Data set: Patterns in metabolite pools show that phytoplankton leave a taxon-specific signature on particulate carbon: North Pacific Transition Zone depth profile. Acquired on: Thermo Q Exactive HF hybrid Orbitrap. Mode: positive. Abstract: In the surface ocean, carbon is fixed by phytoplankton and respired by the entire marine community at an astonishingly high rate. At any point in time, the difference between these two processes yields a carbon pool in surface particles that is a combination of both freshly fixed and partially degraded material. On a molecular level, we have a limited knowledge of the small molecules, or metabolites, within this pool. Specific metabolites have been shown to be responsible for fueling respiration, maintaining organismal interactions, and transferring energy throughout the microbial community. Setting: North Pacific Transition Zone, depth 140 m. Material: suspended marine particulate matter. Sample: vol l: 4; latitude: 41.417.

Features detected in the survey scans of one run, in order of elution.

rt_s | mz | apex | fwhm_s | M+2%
68 | 467.148 | 3.9e4 | 22 | -
68 | 156.138 | 3.7e4 | 40 | -
69 | 73.532 | 4.1e4 | 76 | -
69 | 98.080 | 3.6e4 | 16 | -
69 | 73.065 | 3.5e4 | 8 | -
70 | 206.129 | 3.4e4 | 72 | -
71 | 196.144 | 3.5e4 | 91 | -
72 | 106.053 | 3.2e4 | 50 | -
72 | 176.118 | 3.8e4 | 111 | -
73 | 339.622 | 6.8e4 | 49 | -
73 | 174.103 | 3.8e4 | 104 | -
73 | 142.052 | 3.6e4 | 27 | -
74 | 202.108 | 3.7e4 | 39 | -
76 | 156.102 | 4.3e4 | 68 | -
76 | 328.202 | 3.4e4 | 5 | -
77 | 313.044 | 5.1e4 | 88 | -
77 | 147.113 | 4.7e4 | 113 | -
77 | 461.139 | 4.1e4 | 67 | -
77 | 166.082 | 4.0e4 | 48 | -
78 | 256.165 | 4.0e4 | 56 | -
79 | 241.004 | 3.5e4 | 10 | -
81 | 421.233 | 3.5e4 | 23 | -
84 | 181.170 | 2.1e5 | 537 | -
84 | 182.129 | 4.9e4 | 102 | -
84 | 467.133 | 4.1e4 | 42 | -
84 | 113.084 | 3.8e4 | 79 | -
84 | 144.102 | 3.7e4 | 89 | -
84 | 177.102 | 3.6e4 | 9 | -
84 | 145.097 | 3.4e4 | 107 | -
85 | 259.255 | 3.5e4 | 27 | -
86 | 256.300 | 4.2e4 | 128 | -
86 | 181.031 | 3.3e4 | 28 | -
87 | 550.708 | 5.3e4 | 47 | -
87 | 105.045 | 4.1e4 | 113 | -
89 | 373.093 | 1.4e5 | 88 | -
89 | 446.865 | 3.4e4 | 92 | -
89 | 657.255 | 3.4e4 | 41 | -
89 | 144.077 | 3.4e4 | 40 | -
90 | 166.109 | 3.4e4 | 19 | -
91 | 184.108 | 3.6e4 | 13 | -
92 | 554.176 | 1.4e5 | 5 | 36
92 | 628.195 | 1.1e5 | 5 | -
92 | 776.232 | 4.7e4 | 4 | -
93 | 480.157 | 1.2e5 | 5 | -
93 | 702.214 | 9.1e4 | 5 | -
93 | 371.101 | 5.8e4 | 5 | -
93 | 458.883 | 5.3e4 | 77 | -
93 | 463.130 | 5.3e4 | 5 | -
93 | 354.051 | 4.4e4 | 90 | -
93 | 218.129 | 4.0e4 | 91 | -
93 | 389.111 | 9.7e4 | 6 | -
93 | 223.063 | 7.7e4 | 8 | -
93 | 297.083 | 5.8e4 | 6 | -
93 | 406.138 | 4.8e4 | 4 | -
93 | 244.263 | 4.5e4 | 92 | -
93 | 355.263 | 4.5e4 | 4 | -
93 | 63.058 | 4.0e4 | 101 | -
93 | 284.295 | 4.0e4 | 29 | -
93 | 147.977 | 3.9e4 | 97 | -
93 | 425.178 | 3.9e4 | 21 | -
93 | 311.020 | 3.8e4 | 56 | -
93 | 299.160 | 3.5e4 | 36 | -
93 | 315.158 | 3.4e4 | 35 | -
93 | 179.126 | 3.3e4 | 9 | -
94 | 169.086 | 5.9e4 | 5 | -
94 | 316.284 | 3.3e4 | 25 | -
94 | 383.295 | 3.2e4 | 4 | -
95 | 357.280 | 1.3e5 | 7 | -
95 | 322.242 | 7.6e4 | 7 | -
95 | 313.143 | 4.4e4 | 125 | -
95 | 164.093 | 4.1e4 | 91 | -
96 | 373.275 | 9.0e4 | 16 | -
96 | 256.263 | 4.0e4 | 91 | -
97 | 304.232 | 7.6e4 | 13 | -
97 | 415.211 | 6.8e4 | 8 | -
97 | 304.175 | 6.8e4 | 6 | -
97 | 432.238 | 6.6e4 | 7 | -
97 | 279.159 | 6.0e4 | 15 | -
97 | 399.290 | 6.0e4 | 8 | -
97 | 354.232 | 5.8e4 | 6 | -
97 | 433.296 | 5.1e4 | 14 | -
97 | 190.050 | 5.0e4 | 34 | -
97 | 346.222 | 4.9e4 | 5 | -
97 | 208.108 | 3.6e4 | 28 | -
97 | 148.039 | 3.3e4 | 31 | -
97 | 166.117 | 3.2e4 | 20 | -
98 | 389.269 | 8.4e4 | 7 | -
98 | 417.301 | 8.4e4 | 12 | -
98 | 320.227 | 6.5e4 | 9 | -
98 | 415.285 | 6.3e4 | 9 | -
98 | 253.180 | 5.3e4 | 5 | -
98 | 336.221 | 5.2e4 | 5 | -
98 | 223.096 | 4.6e4 | 18 | -
98 | 161.096 | 4.2e4 | 134 | -
98 | 204.113 | 4.1e4 | 119 | -
99 | 338.237 | 7.6e4 | 12 | -
99 | 456.884 | 6.7e4 | 104 | -
99 | 265.104 | 5.9e4 | 4 | -
99 | 177.055 | 4.6e4 | 16 | -
99 | 387.180 | 3.9e4 | 4 | -
99 | 210.112 | 3.7e4 | 56 | -
99 | 126.055 | 3.4e4 | 24 | -
99 | 130.134 | 3.3e4 | 35 | -
99 | 328.202 | 3.3e4 | 19 | -
100 | 316.321 | 8.8e4 | 12 | -
100 | 404.207 | 6.8e4 | 7 | -
100 | 119.086 | 3.6e4 | 5 | -
101 | 272.185 | 6.7e4 | 5 | -
101 | 316.212 | 5.3e4 | 8 | -
102 | 163.075 | 1.5e5 | 7 | -
102 | 239.128 | 1.2e5 | 6 | -
102 | 158.154 | 7.1e4 | 10 | -
102 | 255.159 | 7.0e4 | 5 | -
102 | 438.268 | 4.2e4 | 5 | -
102 | 73.532 | 3.4e4 | 17 | -
103 | 251.128 | 7.5e4 | 10 | -
103 | 192.138 | 7.0e4 | 6 | -
103 | 193.002 | 3.7e4 | 29 | -
104 | 173.081 | 1.5e5 | 5 | -
104 | 401.306 | 1.2e5 | 11 | -
104 | 268.154 | 8.5e4 | 7 | -
104 | 396.240 | 4.8e4 | 5 | -
104 | 188.128 | 4.1e4 | 6 | -
104 | 111.044 | 3.5e4 | 5 | -
104 | 356.227 | 2.1e5 | 8 | -
104 | 228.196 | 1.0e5 | 94 | -
104 | 113.060 | 1.0e5 | 7 | -
104 | 435.311 | 6.5e4 | 5 | -
104 | 155.070 | 4.4e4 | 4 | -
104 | 607.328 | 4.1e4 | 6 | -
105 | 251.185 | 1.2e5 | 7 | -
105 | 163.133 | 1.2e5 | 7 | -
105 | 211.097 | 1.1e5 | 6 | -
105 | 105.034 | 7.2e4 | 7 | -
105 | 205.122 | 5.7e4 | 6 | -
105 | 274.274 | 5.4e4 | 11 | -
105 | 115.557 | 4.3e4 | 23 | -
105 | 394.189 | 3.8e4 | 28 | -
105 | 169.122 | 3.5e4 | 12 | -
105 | 111.081 | 3.5e4 | 18 | -
106 | 139.075 | 3.3e4 | 13 | -
107 | 211.133 | 7.7e4 | 7 | -
107 | 220.133 | 5.5e4 | 7 | -
107 | 245.159 | 5.4e4 | 6 | -
107 | 97.065 | 5.2e4 | 77 | -
107 | 95.050 | 4.8e4 | 17 | -
107 | 229.144 | 4.2e4 | 10 | -
107 | 301.176 | 4.0e4 | 13 | -
107 | 117.070 | 3.7e4 | 12 | -
107 | 196.144 | 3.3e4 | 13 | -
107 | 284.197 | 3.3e4 | 19 | -
108 | 246.170 | 8.2e4 | 5 | -
108 | 148.106 | 5.3e4 | 11 | -
108 | 167.118 | 5.2e4 | 406 | -
108 | 329.216 | 4.2e4 | 9 | -
108 | 422.184 | 3.9e4 | 119 | -
108 | 179.054 | 3.6e4 | 13 | -
109 | 183.102 | 1.5e5 | 8 | -
109 | 218.139 | 7.6e4 | 9 | -
109 | 419.316 | 7.4e4 | 6 | -
109 | 149.117 | 7.1e4 | 6 | -
109 | 170.092 | 5.2e4 | 122 | -
109 | 191.107 | 5.1e4 | 5 | -
109 | 380.246 | 4.9e4 | 5 | -
109 | 345.211 | 4.6e4 | 11 | -
109 | 223.133 | 4.2e4 | 10 | -
109 | 262.165 | 4.1e4 | 6 | -
109 | 372.222 | 3.9e4 | 5 | -
109 | 314.160 | 3.6e4 | 11 | -
109 | 209.117 | 3.6e4 | 5 | -
110 | 109.101 | 1.5e5 | 9 | -
110 | 73.065 | 8.1e4 | 7 | -
110 | 520.333 | 4.3e4 | 4 | -
110 | 591.332 | 4.2e4 | 5 | -
111 | 162.091 | 4.0e4 | 16 | -
112 | 476.307 | 1.1e5 | 7 | -
112 | 318.191 | 7.1e4 | 13 | -
112 | 182.129 | 4.7e4 | 20 | -
112 | 187.097 | 3.5e4 | 14 | -
112 | 425.179 | 3.4e4 | 8 | -
113 | 432.280 | 2.1e5 | 7 | -
113 | 156.138 | 4.5e4 | 26 | -
113 | 222.149 | 4.3e4 | 118 | -
113 | 362.217 | 4.1e4 | 8 | -
113 | 247.133 | 3.7e4 | 5 | -
114 | 193.144 | 1.3e5 | 6 | -
114 | 210.170 | 6.9e4 | 5 | -
114 | 141.091 | 4.2e4 | 8 | -
114 | 149.096 | 3.8e4 | 23 | -
115 | 152.128 | 7.1e4 | 4 | -
115 | 140.107 | 4.0e4 | 32 | -
115 | 109.065 | 3.4e4 | 25 | -
115 | 186.222 | 3.2e4 | 9 | -
116 | 158.118 | 4.4e4 | 20 | -
116 | 183.113 | 3.4e4 | 11 | -
116 | 168.088 | 3.3e4 | 13 | -
117 | 327.201 | 1.3e5 | 6 | -
117 | 191.031 | 1.1e5 | 5 | -
117 | 354.051 | 4.3e4 | 21 | -
117 | 283.165 | 4.2e4 | 31 | -
